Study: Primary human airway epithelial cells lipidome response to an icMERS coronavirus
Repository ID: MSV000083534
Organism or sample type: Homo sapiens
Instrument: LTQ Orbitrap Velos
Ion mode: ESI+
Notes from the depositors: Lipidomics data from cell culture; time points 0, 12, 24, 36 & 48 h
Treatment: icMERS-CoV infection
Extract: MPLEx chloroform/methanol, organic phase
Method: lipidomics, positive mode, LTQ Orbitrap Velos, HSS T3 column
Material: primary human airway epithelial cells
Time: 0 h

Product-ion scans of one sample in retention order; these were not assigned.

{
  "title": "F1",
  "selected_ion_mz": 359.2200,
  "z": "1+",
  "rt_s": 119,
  "productMz": [165.1926, 227.1823, 241.0828, 254.0929, 268.9649, 271.2001, 295.1059, 296.9727, 299.0632, 301.0541, 310.8569, 312.0680, 317.8680, 318.9562, 324.1857, 325.9944, 341.1332, 341.9149],
  "intensity": [8, 15, 13, 10, 9, 35, 16, 13, 25, 11, 10, 10, 55, 12, 14, 8, 100, 7]
}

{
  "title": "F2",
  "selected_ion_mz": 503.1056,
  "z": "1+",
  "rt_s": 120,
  "productMz": [281.0798, 299.1885, 307.3128, 341.0712, 388.2233, 405.0237, 415.1570, 427.1685, 431.0005, 443.1443, 467.2178, 468.0064, 471.1420, 484.8547, 485.6717, 486.7492, 492.5144, 496.7144],
  "intensity": [100, 7, 6, 15, 9, 7, 20, 6, 9, 33, 9, 7, 7, 42, 34, 12, 11, 23]
}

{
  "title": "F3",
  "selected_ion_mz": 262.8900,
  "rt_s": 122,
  "productMz": [104.9923, 136.0363, 164.9295, 165.1276, 165.9067, 172.9658, 182.8958, 191.1938, 202.9681, 238.8752, 245.1536, 262.8877],
  "intensity": [2, 2, 8, 2, 2, 2, 2, 2, 2, 2, 3, 100]
}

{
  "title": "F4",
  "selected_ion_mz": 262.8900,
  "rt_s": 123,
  "productMz": [135.1164, 163.1623, 183.0510, 185.1712, 185.9430, 191.9048, 201.1294, 202.7704, 205.2156, 216.1641, 217.1444, 217.9423, 219.0129, 220.9635, 221.9179, 227.1307, 235.1106, 245.0348],
  "intensity": [10, 9, 9, 15, 16, 11, 19, 12, 23, 13, 38, 8, 8, 21, 13, 26, 18, 100]
}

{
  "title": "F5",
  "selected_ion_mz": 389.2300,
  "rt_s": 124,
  "productMz": [149.1706, 158.1158, 205.1694, 223.1259, 257.0895, 274.9305, 279.1979, 299.0066, 312.9054, 327.6702, 329.0713, 345.0813, 346.2206, 347.1037, 347.9235, 354.1350, 371.2071, 372.2301],
  "intensity": [11, 15, 10, 11, 11, 18, 13, 13, 9, 11, 39, 19, 15, 10, 23, 17, 100, 99]
}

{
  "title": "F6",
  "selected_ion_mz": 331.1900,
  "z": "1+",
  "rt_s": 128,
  "productMz": [108.0818, 175.0009, 176.9232, 191.1886, 233.2331, 248.9922, 252.9681, 254.9688, 271.0199, 271.8322, 273.2484, 285.3137, 286.2072, 290.1326, 296.0424, 308.2116, 313.2359, 314.0515],
  "intensity": [9, 10, 14, 11, 6, 7, 30, 44, 9, 14, 6, 9, 8, 13, 7, 7, 100, 53]
}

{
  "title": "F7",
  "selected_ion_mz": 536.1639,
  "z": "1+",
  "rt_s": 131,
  "productMz": [149.0445, 167.0550, 221.0840, 223.0630, 225.0425, 239.0945, 281.0504, 299.0610, 326.9638, 341.0175, 344.9755, 355.0695, 359.0274, 415.0355, 503.1046],
  "intensity": [43, 20, 9, 9, 4, 5, 52, 100, 2, 7, 21, 3, 16, 43, 3]
}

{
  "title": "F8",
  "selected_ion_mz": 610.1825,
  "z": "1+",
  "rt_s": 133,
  "productMz": [149.0446, 167.0553, 221.0840, 225.0423, 239.0945, 281.0507, 285.0090, 299.0610, 344.9756, 355.0693, 400.9832, 415.0359, 418.9953],
  "intensity": [16, 6, 22, 3, 15, 12, 29, 20, 4, 100, 8, 9, 9]
}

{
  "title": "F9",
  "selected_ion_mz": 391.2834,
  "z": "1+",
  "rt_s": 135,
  "productMz": [113.1462, 149.0608, 150.0938, 167.0625, 261.2357, 279.2092, 279.8145, 293.0984, 303.1437, 311.1220, 331.0344, 355.3217, 374.4423],
  "intensity": [45, 100, 2, 21, 13, 78, 3, 3, 2, 4, 2, 2, 4]
}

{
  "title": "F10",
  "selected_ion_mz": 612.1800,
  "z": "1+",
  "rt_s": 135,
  "productMz": [149.0447, 167.0557, 221.0837, 222.0839, 223.0803, 239.0947, 240.0934, 285.0090, 286.0085, 287.0054, 299.0609, 301.0584, 355.0694, 356.0696, 357.0667, 402.9816, 417.0348, 420.9925],
  "intensity": [18, 10, 28, 8, 13, 12, 8, 26, 14, 19, 17, 16, 66, 36, 100, 10, 13, 12]
}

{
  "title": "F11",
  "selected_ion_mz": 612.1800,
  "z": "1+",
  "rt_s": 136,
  "productMz": [221.1418, 223.1208, 281.0733, 281.9802, 283.0334, 355.0871, 356.0741, 357.0737, 357.9936, 371.3549, 372.1371, 373.1102, 417.1410, 514.0788, 568.1222, 579.2474, 594.4084, 595.2243],
  "intensity": [6, 2, 3, 3, 4, 48, 36, 100, 4, 4, 2, 9, 2, 2, 2, 6, 6, 5]
}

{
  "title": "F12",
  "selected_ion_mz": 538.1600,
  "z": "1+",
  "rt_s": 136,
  "productMz": [149.0444, 150.0437, 151.0411, 167.0550, 169.0514, 221.0842, 239.0931, 281.0499, 282.0497, 283.0476, 299.0607, 300.0618, 301.0580, 344.9738, 345.9737, 346.9730, 361.0265, 417.0334],
  "intensity": [95, 10, 25, 38, 9, 12, 8, 41, 14, 55, 84, 37, 100, 17, 13, 46, 19, 30]
}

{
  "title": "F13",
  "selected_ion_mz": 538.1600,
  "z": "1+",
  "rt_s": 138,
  "productMz": [281.0713, 282.0678, 283.0786, 504.3729, 505.2023, 520.2669, 521.2181, 522.2431],
  "intensity": [8, 9, 12, 3, 39, 8, 100, 3]
}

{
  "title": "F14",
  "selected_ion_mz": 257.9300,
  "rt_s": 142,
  "productMz": [150.1535, 170.1983, 173.2036, 196.9689, 197.9599, 199.1063, 200.1950, 202.1595, 213.2552, 214.0663, 215.2239, 216.9109, 222.1665, 223.0952, 224.1599, 239.2236, 240.2060, 241.2379],
  "intensity": [7, 8, 10, 8, 14, 8, 12, 5, 10, 3, 7, 50, 4, 3, 10, 21, 34, 100]
}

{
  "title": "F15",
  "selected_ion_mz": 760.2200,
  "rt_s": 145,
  "productMz": [281.1503, 282.0863, 283.0817, 355.1139, 357.0810, 416.1256, 430.2454, 431.3033, 503.2773, 505.2444, 573.9695, 671.9061, 690.2673, 700.7979, 728.6066, 739.0375, 742.2701, 743.2423],
  "intensity": [94, 38, 48, 17, 28, 12, 35, 40, 43, 100, 12, 17, 14, 11, 13, 13, 41, 25]
}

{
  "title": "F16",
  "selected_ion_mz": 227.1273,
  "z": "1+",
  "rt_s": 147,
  "productMz": [95.1069, 111.1213, 121.0529, 139.0945, 141.1279, 153.0857, 156.9563, 163.1946, 167.1334, 169.0757, 170.0885, 181.0961, 183.1677, 185.1406, 191.1996, 200.1148, 209.1596, 210.0441],
  "intensity": [3, 4, 3, 5, 4, 3, 3, 5, 16, 58, 3, 17, 4, 8, 18, 4, 100, 6]
}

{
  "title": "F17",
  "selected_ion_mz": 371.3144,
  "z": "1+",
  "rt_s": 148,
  "productMz": [111.0762, 129.0440, 147.1279, 223.1815, 227.2799, 241.1612, 259.2471, 265.1782, 273.1595, 283.3123, 311.2483, 326.8680, 330.9443, 335.3588, 353.3541, 354.3300, 355.1682, 363.1202],
  "intensity": [9, 34, 34, 12, 9, 37, 100, 5, 5, 8, 8, 8, 5, 8, 37, 11, 36, 10]
}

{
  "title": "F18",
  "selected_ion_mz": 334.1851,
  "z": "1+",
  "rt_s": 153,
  "productMz": [97.0624, 111.1499, 113.0880, 115.0940, 167.1300, 169.0532, 171.0269, 177.1180, 241.2202, 246.0063, 247.7876, 262.0511, 271.0995, 274.0306, 293.0397, 299.2215, 316.1898, 317.1183],
  "intensity": [27, 7, 19, 8, 9, 13, 17, 8, 8, 10, 10, 12, 10, 16, 7, 24, 30, 100]
}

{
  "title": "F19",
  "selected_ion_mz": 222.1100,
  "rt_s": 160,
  "productMz": [110.9022, 134.0636, 142.0679, 161.9813, 164.1452, 165.0146, 176.2234, 178.1967, 179.0940, 180.9354, 194.1440, 203.1888, 204.2038, 213.7725],
  "intensity": [8, 13, 6, 5, 20, 13, 14, 100, 13, 12, 16, 9, 59, 30]
}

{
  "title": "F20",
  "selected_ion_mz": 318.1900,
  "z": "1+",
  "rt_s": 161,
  "productMz": [97.0990, 99.1323, 115.0735, 157.0701, 202.1537, 203.2457, 211.1635, 218.2536, 243.1088, 255.2488, 257.0197, 258.1355, 272.3338, 276.0826, 283.1171, 291.2253, 300.1668, 301.1247],
  "intensity": [6, 15, 6, 54, 6, 8, 7, 6, 15, 14, 6, 7, 8, 16, 13, 8, 47, 100]
}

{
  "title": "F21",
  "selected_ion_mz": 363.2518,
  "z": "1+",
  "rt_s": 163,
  "productMz": [149.1376, 153.0963, 163.1834, 243.0950, 247.2560, 249.2914, 265.2755, 273.2744, 283.1723, 301.3489, 303.3140, 305.1535, 317.0350, 317.9674, 328.2746, 345.1620, 346.2335, 355.4098],
  "intensity": [24, 6, 12, 5, 100, 4, 26, 5, 5, 6, 11, 10, 7, 5, 6, 68, 36, 5]
}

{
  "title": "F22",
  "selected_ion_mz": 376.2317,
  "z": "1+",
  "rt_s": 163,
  "productMz": [156.0441, 220.9906, 259.2669, 267.0667, 296.8636, 301.0703, 359.0237, 360.0321],
  "intensity": [100, 63, 6, 7, 7, 5, 13, 15]
}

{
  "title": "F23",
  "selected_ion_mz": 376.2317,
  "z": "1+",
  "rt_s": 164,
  "productMz": [156.0983, 182.0205, 225.2300, 240.0410, 265.0682, 278.9592, 287.3265, 317.1272, 319.1521, 321.1829, 331.1915, 333.2377, 334.2340, 341.3286, 342.0959, 359.2209, 360.1139, 368.4553],
  "intensity": [4, 4, 6, 3, 4, 4, 5, 5, 3, 5, 14, 6, 4, 18, 15, 100, 35, 17]
}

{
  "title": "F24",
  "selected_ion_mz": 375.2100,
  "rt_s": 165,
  "productMz": [211.0872, 229.0534, 239.2079, 257.1994, 271.1052, 287.0706, 293.2585, 294.8331, 312.2541, 319.1523, 330.3205, 331.1380, 333.2737, 339.1093, 340.3269, 357.3280, 358.2119, 366.1686],
  "intensity": [7, 5, 7, 8, 6, 5, 6, 15, 7, 10, 26, 26, 6, 8, 6, 100, 43, 11]
}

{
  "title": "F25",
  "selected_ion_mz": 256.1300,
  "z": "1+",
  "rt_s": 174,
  "productMz": [98.0964, 156.1381, 174.1486, 256.1309],
  "intensity": [3, 15, 100, 16]
}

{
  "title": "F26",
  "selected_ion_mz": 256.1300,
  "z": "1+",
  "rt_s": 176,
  "productMz": [158.1725, 174.1081, 192.1814, 210.1583, 238.1043, 239.0876],
  "intensity": [3, 100, 3, 2, 15, 10]
}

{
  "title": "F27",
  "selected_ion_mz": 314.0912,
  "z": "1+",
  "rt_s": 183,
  "productMz": [136.0292, 169.0936, 179.0436, 237.1772, 239.2879, 254.2402, 256.1790, 267.1879, 268.1825, 269.2614, 270.1464, 272.3105, 278.2392, 279.2516, 282.1894, 295.2158, 296.1683, 297.1681],
  "intensity": [44, 2, 4, 4, 3, 4, 5, 3, 4, 9, 9, 3, 3, 4, 3, 4, 100, 28]
}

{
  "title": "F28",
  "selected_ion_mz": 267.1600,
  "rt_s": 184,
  "productMz": [123.1314, 151.0329, 167.1608, 169.0728, 185.2173, 193.2198, 203.2165, 207.1837, 209.2294, 211.1717, 221.1509, 223.1792, 224.1877, 225.1913, 231.1392, 239.2284, 249.1893, 250.1804],
  "intensity": [8, 3, 3, 15, 4, 4, 7, 9, 16, 7, 20, 3, 3, 7, 13, 7, 100, 7]
}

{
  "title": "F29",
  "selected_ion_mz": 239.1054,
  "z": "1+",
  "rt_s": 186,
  "productMz": [89.1001, 113.1175, 132.9931, 139.1415, 151.1107, 175.1845, 177.0830, 179.0544, 180.0110, 181.0453, 193.1602, 196.1687, 197.0879, 203.1086, 211.1253, 220.2721, 221.1062, 222.2181],
  "intensity": [9, 4, 26, 5, 6, 7, 12, 33, 4, 10, 14, 6, 34, 13, 7, 7, 100, 6]
}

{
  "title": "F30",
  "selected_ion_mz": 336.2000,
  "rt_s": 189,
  "productMz": [97.0698, 99.0223, 101.0690, 111.1440, 115.0804, 123.1536, 169.1679, 201.1872, 218.1281, 261.1797, 278.3020, 290.2393, 291.1618, 300.2819, 301.2112, 308.3416, 318.2444, 319.1564],
  "intensity": [14, 8, 9, 7, 8, 14, 13, 7, 6, 9, 7, 8, 7, 10, 15, 6, 100, 62]
}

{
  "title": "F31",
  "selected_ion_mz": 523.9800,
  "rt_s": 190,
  "productMz": [339.3274, 479.3880, 489.3061, 505.2705, 506.4322, 507.0790, 507.8441],
  "intensity": [4, 3, 4, 12, 47, 100, 3]
}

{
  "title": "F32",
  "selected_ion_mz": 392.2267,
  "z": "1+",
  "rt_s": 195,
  "productMz": [97.0378, 99.0166, 101.1054, 111.1183, 113.0209, 115.0635, 123.0423, 127.0695, 149.0135, 153.0540, 157.0487, 280.2149, 329.2466, 341.2276, 356.3163, 357.1986, 374.2214, 375.1654],
  "intensity": [13, 21, 10, 9, 28, 10, 10, 9, 12, 9, 31, 12, 18, 16, 11, 49, 72, 100]
}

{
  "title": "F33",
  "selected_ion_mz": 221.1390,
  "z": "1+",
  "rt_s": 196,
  "productMz": [111.1152, 121.0153, 123.1095, 129.1019, 139.1160, 160.1057, 161.1224, 163.2116, 164.1034, 165.1662, 175.2191, 179.1698, 179.8545, 193.1751, 203.1290, 204.0978],
  "intensity": [5, 3, 7, 3, 4, 2, 13, 13, 3, 3, 14, 32, 2, 7, 100, 10]
}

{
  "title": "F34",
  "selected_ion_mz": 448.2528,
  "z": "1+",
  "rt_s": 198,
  "productMz": [268.9428, 277.2820, 284.1544, 285.0131, 318.3179, 361.3120, 365.2448, 366.2213, 367.0788, 388.3110, 389.3147, 391.4170, 413.2908, 429.3466, 430.3921, 431.3459, 432.2998, 439.3043],
  "intensity": [10, 9, 37, 100, 17, 10, 13, 72, 34, 20, 10, 8, 17, 8, 37, 60, 10, 30]
}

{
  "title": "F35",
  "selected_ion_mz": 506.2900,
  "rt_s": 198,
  "productMz": [93.1108, 99.0438, 104.9922, 113.0589, 123.0819, 176.0424, 176.0655, 177.0139, 177.0505, 186.9944, 197.9180, 211.0381, 259.0872, 260.0959, 260.1228, 342.1291, 364.1102, 506.2884],
  "intensity": [8, 10, 14, 9, 9, 8, 20, 11, 10, 16, 8, 8, 14, 20, 100, 14, 11, 78]
}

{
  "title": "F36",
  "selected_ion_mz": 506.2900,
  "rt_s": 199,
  "productMz": [268.9901, 321.1811, 336.1731, 341.0706, 342.1208, 376.3358, 391.9816, 393.0077, 418.2221, 424.1087, 424.9964, 439.3367, 446.2778, 448.2913, 462.3882, 471.3592, 488.4027, 489.3728],
  "intensity": [5, 5, 5, 11, 42, 6, 6, 5, 7, 100, 8, 14, 28, 5, 9, 7, 17, 19]
}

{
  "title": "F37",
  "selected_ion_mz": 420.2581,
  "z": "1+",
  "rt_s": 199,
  "productMz": [90.9763, 104.9922, 105.9955, 123.0420, 128.9539, 134.0187, 172.9793, 173.9822, 186.9949, 187.9984, 238.0860, 255.0567, 256.0613, 332.1904, 360.1874, 402.2249],
  "intensity": [7, 100, 29, 3, 2, 2, 7, 4, 29, 22, 2, 4, 7, 2, 2, 2]
}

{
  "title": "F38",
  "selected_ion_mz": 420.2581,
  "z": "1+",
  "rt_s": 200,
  "productMz": [254.9531, 255.9503, 256.8803, 268.9648, 269.9691, 272.0969, 288.1892, 337.0951, 338.0378, 346.1804, 360.2733, 361.2864, 362.2382, 375.2980, 376.3061, 393.2935, 402.2395, 403.2576],
  "intensity": [55, 82, 11, 64, 100, 9, 6, 13, 85, 14, 14, 8, 10, 10, 9, 12, 39, 32]
}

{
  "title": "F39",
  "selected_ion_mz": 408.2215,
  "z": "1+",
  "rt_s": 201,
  "productMz": [123.0415, 128.9533, 160.0347, 161.0172, 162.0137, 162.0499, 164.9209, 193.0829, 214.0811, 217.0807, 234.1194, 244.0902, 293.1357, 294.1378, 319.2240, 348.1862, 349.1939, 390.2210],
  "intensity": [22, 41, 10, 11, 14, 100, 10, 9, 17, 12, 14, 10, 9, 21, 13, 26, 10, 11]
}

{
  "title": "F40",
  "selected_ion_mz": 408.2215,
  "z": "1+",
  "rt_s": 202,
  "productMz": [235.2022, 244.0786, 245.0182, 269.0455, 277.2050, 292.2621, 293.0795, 308.2780, 321.2541, 326.0634, 326.9916, 348.1696, 349.1124, 350.1924, 363.0043, 364.0991, 390.3213, 391.2903],
  "intensity": [7, 5, 13, 7, 6, 5, 5, 6, 6, 100, 59, 17, 12, 15, 7, 18, 17, 11]
}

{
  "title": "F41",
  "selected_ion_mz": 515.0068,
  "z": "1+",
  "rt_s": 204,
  "productMz": [251.2309, 271.1909, 309.2479, 327.2631, 351.2178, 367.1981, 383.2694, 385.3202, 401.3852, 428.3814, 433.0616, 441.3345, 454.5249, 455.3556, 479.4921, 480.4984, 496.8316, 497.4382],
  "intensity": [22, 32, 37, 28, 22, 47, 39, 58, 34, 25, 100, 34, 31, 32, 38, 24, 30, 97]
}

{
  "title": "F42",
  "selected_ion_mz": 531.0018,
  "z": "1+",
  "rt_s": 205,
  "productMz": [327.2140, 339.2006, 371.2390, 385.3305, 399.2378, 401.3559, 443.3138, 449.1884, 457.2302, 459.0098, 473.2300, 484.3664, 487.1417, 495.3408, 496.4492, 513.3330, 513.9966, 514.6032],
  "intensity": [32, 28, 45, 27, 50, 25, 72, 51, 43, 29, 38, 25, 96, 30, 33, 100, 40, 29]
}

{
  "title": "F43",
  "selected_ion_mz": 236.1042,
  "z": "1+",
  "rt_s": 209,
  "productMz": [97.0758, 159.0729, 178.1192, 219.1156, 219.8414],
  "intensity": [14, 4, 3, 100, 3]
}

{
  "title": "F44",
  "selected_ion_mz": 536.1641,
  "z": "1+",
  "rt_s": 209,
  "productMz": [149.0446, 167.0551, 221.0841, 223.0632, 225.0429, 239.0943, 281.0506, 299.0611, 341.0170, 344.9760, 355.0694, 359.0278, 415.0357, 503.1078],
  "intensity": [46, 19, 9, 10, 3, 7, 52, 100, 6, 21, 2, 17, 42, 3]
}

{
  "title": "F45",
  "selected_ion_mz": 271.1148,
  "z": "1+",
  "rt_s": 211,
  "productMz": [91.9266, 96.9660, 105.0969, 109.9389, 110.1369, 123.0416, 125.0212, 128.9532, 140.1433, 182.2153, 197.0781, 198.9049, 207.1668, 271.1120],
  "intensity": [5, 5, 5, 6, 6, 12, 9, 32, 18, 5, 49, 13, 6, 100]
}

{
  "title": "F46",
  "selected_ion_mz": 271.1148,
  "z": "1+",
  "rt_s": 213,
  "productMz": [119.1214, 124.9997, 136.1275, 137.0841, 142.0319, 155.1452, 173.1805, 181.0454, 185.1820, 197.1651, 201.0533, 211.1514, 212.2295, 225.0557, 229.8298, 235.1750, 239.0678, 253.1505],
  "intensity": [4, 16, 5, 42, 8, 6, 5, 7, 7, 53, 6, 11, 5, 12, 4, 13, 18, 100]
}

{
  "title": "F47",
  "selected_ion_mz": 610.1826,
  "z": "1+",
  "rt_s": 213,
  "productMz": [91.0577, 149.0446, 167.0551, 221.0841, 225.0419, 239.0946, 268.9778, 281.0504, 285.0091, 299.0612, 339.0409, 344.9761, 355.0694, 359.0269, 400.9842, 415.0370, 418.9944],
  "intensity": [3, 39, 17, 44, 4, 30, 4, 22, 100, 47, 2, 16, 90, 2, 19, 9, 17]
}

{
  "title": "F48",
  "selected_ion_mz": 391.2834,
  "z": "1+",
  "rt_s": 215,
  "productMz": [113.0978, 149.0565, 167.0041, 261.2609, 267.1450, 279.1570, 293.0091, 300.9669, 319.0325, 329.1700, 347.0723, 373.1071, 374.3158],
  "intensity": [31, 100, 19, 15, 2, 80, 4, 3, 3, 2, 2, 14, 5]
}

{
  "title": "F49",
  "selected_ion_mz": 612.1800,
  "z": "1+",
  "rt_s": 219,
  "productMz": [149.0445, 221.0842, 222.0836, 223.0803, 239.0947, 241.0914, 281.0508, 285.0089, 286.0100, 287.0065, 299.0611, 301.0577, 355.0695, 356.0702, 357.0672, 402.9822, 417.0336, 420.9939],
  "intensity": [26, 26, 9, 11, 19, 8, 8, 27, 11, 21, 20, 17, 57, 37, 100, 12, 9, 12]
}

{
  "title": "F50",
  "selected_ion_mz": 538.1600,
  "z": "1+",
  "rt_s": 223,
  "productMz": [149.0446, 151.0411, 167.0551, 221.0847, 223.0635, 281.0504, 282.0507, 283.0477, 299.0611, 300.0613, 301.0588, 344.9761, 346.9729, 359.0284, 361.0254, 415.0334, 416.0347, 417.0338],
  "intensity": [80, 20, 26, 11, 11, 55, 25, 54, 94, 37, 100, 13, 31, 10, 20, 12, 11, 78]
}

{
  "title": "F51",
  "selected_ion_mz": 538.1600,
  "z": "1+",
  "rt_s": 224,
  "productMz": [281.0498, 282.0379, 283.0361, 505.2350, 520.2713, 521.1705, 521.9121],
  "intensity": [9, 6, 12, 39, 7, 100, 3]
}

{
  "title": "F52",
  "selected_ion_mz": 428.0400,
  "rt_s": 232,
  "productMz": [136.0516, 166.2120, 264.0922, 269.2474, 270.2633, 296.1245, 319.0121, 348.1452, 369.1298, 370.1314, 375.3029, 383.3323, 393.2261, 405.8864, 409.4563, 410.3344, 411.3449, 419.8025],
  "intensity": [99, 19, 18, 80, 95, 17, 24, 54, 29, 36, 17, 48, 27, 21, 95, 94, 100, 33]
}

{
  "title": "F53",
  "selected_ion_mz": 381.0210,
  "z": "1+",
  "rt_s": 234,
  "productMz": [101.0876, 131.1529, 195.1074, 246.2332, 269.2617, 278.9544, 316.2590, 321.1459, 322.2460, 323.2552, 332.2621, 337.2838, 345.2501, 353.2306, 362.2770, 363.2076, 364.3897, 372.3424],
  "intensity": [6, 5, 6, 18, 9, 6, 6, 6, 5, 19, 5, 6, 12, 5, 15, 100, 6, 5]
}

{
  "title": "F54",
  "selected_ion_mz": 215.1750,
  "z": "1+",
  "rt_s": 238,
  "productMz": [74.0415, 82.1016, 97.0753, 99.1077, 116.0825, 123.1419, 127.1132, 138.1690, 140.1244, 155.0890, 156.1119, 156.9877, 159.1108, 169.0593, 182.1062, 185.1347, 197.0734, 198.1739],
  "intensity": [100, 9, 19, 69, 17, 15, 10, 47, 24, 37, 68, 7, 12, 9, 28, 38, 52, 12]
}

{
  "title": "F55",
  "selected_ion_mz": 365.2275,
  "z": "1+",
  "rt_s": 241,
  "productMz": [123.0841, 189.1494, 195.1040, 207.1324, 247.0828, 249.2094, 252.0862, 277.0742, 289.2177, 302.1037, 305.0857, 307.2092, 308.1046, 319.2372, 321.2191, 323.1226, 347.1962, 348.1720],
  "intensity": [12, 7, 13, 8, 11, 6, 8, 9, 6, 7, 35, 13, 7, 12, 8, 8, 100, 24]
}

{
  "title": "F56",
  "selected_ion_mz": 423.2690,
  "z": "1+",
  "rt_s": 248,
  "productMz": [194.9698, 229.1181, 257.9486, 265.2056, 289.0907, 290.2325, 305.1605, 325.3407, 363.2311, 364.0172, 365.0776, 377.3841, 381.2318, 388.2321, 391.4402, 393.4309, 405.1786, 405.9162],
  "intensity": [5, 5, 6, 7, 7, 10, 6, 9, 27, 12, 14, 7, 7, 6, 9, 8, 100, 15]
}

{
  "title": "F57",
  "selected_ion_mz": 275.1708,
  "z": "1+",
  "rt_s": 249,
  "productMz": [59.0478, 123.0935, 167.1099, 197.1211, 203.1929, 215.1664, 217.1505, 219.0426, 228.1123, 233.1900, 233.9424, 239.1061, 240.2055, 247.1651, 257.1111, 258.1211],
  "intensity": [100, 2, 4, 2, 3, 7, 3, 3, 3, 6, 3, 2, 12, 4, 28, 65]
}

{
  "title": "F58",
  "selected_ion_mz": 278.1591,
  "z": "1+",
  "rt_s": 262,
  "productMz": [115.1111, 125.0861, 143.1054, 158.1506, 169.1722, 181.2003, 183.1513, 204.2374, 215.2231, 216.0375, 218.9043, 228.9987, 236.9254, 242.2915, 243.1968, 250.2315, 260.1107, 261.1896],
  "intensity": [18, 11, 9, 8, 13, 13, 7, 57, 72, 12, 7, 9, 32, 12, 59, 14, 100, 43]
}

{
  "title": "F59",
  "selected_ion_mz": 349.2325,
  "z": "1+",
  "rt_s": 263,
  "productMz": [99.0939, 148.9887, 185.2223, 233.1451, 246.3095, 247.1708, 249.1122, 286.1767, 289.0749, 291.0767, 305.2157, 307.2104, 313.3181, 314.0411, 317.2589, 331.1696, 332.2166, 340.8510],
  "intensity": [15, 20, 9, 29, 8, 32, 15, 9, 35, 18, 13, 10, 17, 13, 10, 86, 36, 100]
}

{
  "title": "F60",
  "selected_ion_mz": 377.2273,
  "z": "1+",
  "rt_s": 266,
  "productMz": [170.0660, 173.0370, 235.1939, 243.1758, 279.7640, 301.3002, 303.0395, 317.1623, 319.1069, 323.0652, 329.2229, 333.1465, 337.1888, 341.2051, 345.2590, 359.1736, 360.0717, 372.3218],
  "intensity": [11, 13, 15, 12, 12, 11, 17, 28, 22, 12, 15, 12, 12, 21, 15, 100, 45, 13]
}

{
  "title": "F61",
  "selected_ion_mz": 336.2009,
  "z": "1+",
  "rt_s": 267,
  "productMz": [95.1092, 97.0844, 98.9782, 101.1034, 123.0524, 141.1241, 155.0911, 169.1238, 255.1565, 276.1251, 291.2469, 300.2339, 301.2151, 308.2608, 309.3340, 318.2687, 319.2199, 321.1759],
  "intensity": [5, 10, 9, 14, 31, 7, 7, 12, 6, 5, 20, 9, 41, 6, 6, 39, 100, 5]
}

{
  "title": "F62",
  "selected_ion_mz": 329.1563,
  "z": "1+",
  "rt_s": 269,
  "productMz": [95.1215, 122.9757, 137.0507, 138.0388, 139.1617, 165.0940, 181.0970, 183.0605, 195.0900, 197.0946, 237.1041, 239.1301, 253.1074, 255.1295, 255.9006, 269.2260, 311.1813, 312.2549],
  "intensity": [3, 14, 30, 5, 3, 3, 22, 27, 22, 35, 5, 7, 3, 100, 4, 4, 9, 2]
}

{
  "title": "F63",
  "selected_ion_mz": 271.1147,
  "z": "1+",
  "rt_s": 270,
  "productMz": [83.0865, 112.9728, 123.0128, 124.9885, 137.0444, 138.1178, 139.0177, 141.0586, 156.1163, 169.0035, 171.0235, 181.0068, 183.0278, 197.0393, 211.1101, 225.1092, 253.2142, 254.1456],
  "intensity": [5, 16, 14, 10, 34, 5, 21, 4, 12, 5, 11, 7, 7, 100, 8, 44, 44, 5]
}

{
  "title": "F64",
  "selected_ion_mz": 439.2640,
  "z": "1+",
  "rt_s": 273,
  "productMz": [151.0370, 195.1387, 209.0567, 265.1354, 269.2210, 281.0950, 307.2836, 309.2170, 325.1542, 337.4010, 351.1508, 365.3237, 379.0605, 381.2726, 395.3083, 404.0236, 421.2873, 422.3086],
  "intensity": [11, 13, 12, 17, 17, 11, 27, 17, 12, 19, 18, 17, 33, 47, 19, 18, 100, 20]
}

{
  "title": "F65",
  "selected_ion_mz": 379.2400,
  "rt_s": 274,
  "productMz": [123.1177, 160.1227, 259.2236, 291.1850, 303.2066, 319.0897, 321.3502, 333.3325, 335.1594, 337.9945, 343.2601, 350.3196, 351.2804, 360.6681, 361.3615, 362.1957, 363.2216, 370.7697],
  "intensity": [9, 5, 9, 5, 6, 33, 5, 19, 10, 8, 12, 6, 5, 23, 100, 25, 8, 9]
}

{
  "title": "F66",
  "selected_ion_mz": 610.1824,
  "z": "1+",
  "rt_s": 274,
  "productMz": [149.0444, 167.0550, 221.0839, 225.0422, 239.0943, 281.0504, 285.0089, 299.0609, 344.9759, 355.0691, 373.0795, 400.9836, 415.0348, 418.9936],
  "intensity": [15, 6, 26, 2, 16, 11, 29, 22, 5, 100, 2, 8, 10, 9]
}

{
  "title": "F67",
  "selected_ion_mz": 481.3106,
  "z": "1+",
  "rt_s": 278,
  "productMz": [123.1262, 157.0744, 215.0765, 295.0981, 341.2054, 351.2003, 353.3272, 369.2082, 387.2577, 405.2740, 421.3092, 423.3773, 438.3217, 449.3457, 463.2084, 464.4445, 472.0059, 472.8802],
  "intensity": [10, 31, 21, 8, 7, 9, 21, 91, 70, 74, 23, 27, 9, 16, 100, 46, 10, 83]
}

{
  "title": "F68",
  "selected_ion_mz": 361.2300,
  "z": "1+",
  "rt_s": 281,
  "productMz": [123.0619, 155.1076, 197.1302, 209.1393, 211.0817, 213.1654, 229.2367, 255.2252, 269.1156, 271.2133, 273.3062, 287.1189, 301.1876, 303.1794, 320.0489, 326.1617, 343.1867, 344.2678],
  "intensity": [14, 12, 17, 9, 11, 30, 17, 19, 14, 13, 13, 100, 21, 15, 14, 13, 51, 36]
}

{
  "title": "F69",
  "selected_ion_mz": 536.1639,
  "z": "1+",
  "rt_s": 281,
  "productMz": [149.0446, 167.0552, 221.0840, 223.0632, 225.0423, 239.0947, 281.0506, 299.0612, 326.9648, 341.0170, 344.9760, 359.0280, 415.0358, 503.1064],
  "intensity": [47, 19, 10, 10, 3, 6, 57, 100, 2, 7, 22, 16, 42, 2]
}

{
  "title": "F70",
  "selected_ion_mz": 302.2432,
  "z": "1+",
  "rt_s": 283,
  "productMz": [101.0807, 123.0708, 125.0872, 127.0905, 170.0316, 179.1202, 181.1093, 197.0972, 213.2307, 214.1989, 225.2090, 226.1134, 239.2401, 244.2264, 257.9384, 267.0490, 284.1720, 285.2109],
  "intensity": [8, 8, 8, 6, 7, 6, 5, 7, 10, 7, 14, 5, 12, 7, 7, 23, 10, 100]
}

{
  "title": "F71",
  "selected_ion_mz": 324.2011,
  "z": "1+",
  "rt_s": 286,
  "productMz": [97.9125, 140.1427, 186.0436, 220.9877, 264.1006, 264.2827, 272.2426, 306.1708, 306.2030],
  "intensity": [23, 63, 21, 24, 25, 25, 24, 100, 37]
}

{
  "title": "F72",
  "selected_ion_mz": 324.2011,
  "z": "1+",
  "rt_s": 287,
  "productMz": [167.1796, 209.1087, 210.2516, 228.2610, 237.2278, 247.1478, 249.1956, 264.1280, 266.2133, 267.9095, 276.3252, 278.2496, 280.1761, 283.1682, 292.1857, 305.2766, 306.3484, 307.2600],
  "intensity": [9, 13, 16, 9, 9, 8, 18, 26, 18, 9, 8, 15, 15, 12, 16, 8, 100, 48]
}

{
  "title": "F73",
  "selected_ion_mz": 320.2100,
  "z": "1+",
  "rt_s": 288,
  "productMz": [113.0866, 123.1346, 143.1817, 145.1546, 156.9332, 159.0730, 185.0855, 191.0634, 232.2257, 245.2038, 261.2694, 276.1641, 278.2828, 279.0284, 284.2173, 285.1855, 292.0427, 303.2048],
  "intensity": [15, 7, 5, 9, 4, 4, 22, 4, 8, 7, 4, 4, 7, 13, 10, 31, 3, 100]
}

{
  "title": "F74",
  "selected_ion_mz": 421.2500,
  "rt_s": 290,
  "productMz": [155.0455, 157.0912, 179.1018, 251.1805, 323.2665, 345.1595, 347.2138, 361.1265, 361.8749, 363.2202, 375.2240, 377.1380, 379.4549, 386.2438, 393.1881, 403.2833, 404.2926, 415.5010],
  "intensity": [23, 14, 15, 18, 15, 17, 20, 32, 16, 17, 13, 16, 16, 17, 13, 100, 19, 18]
}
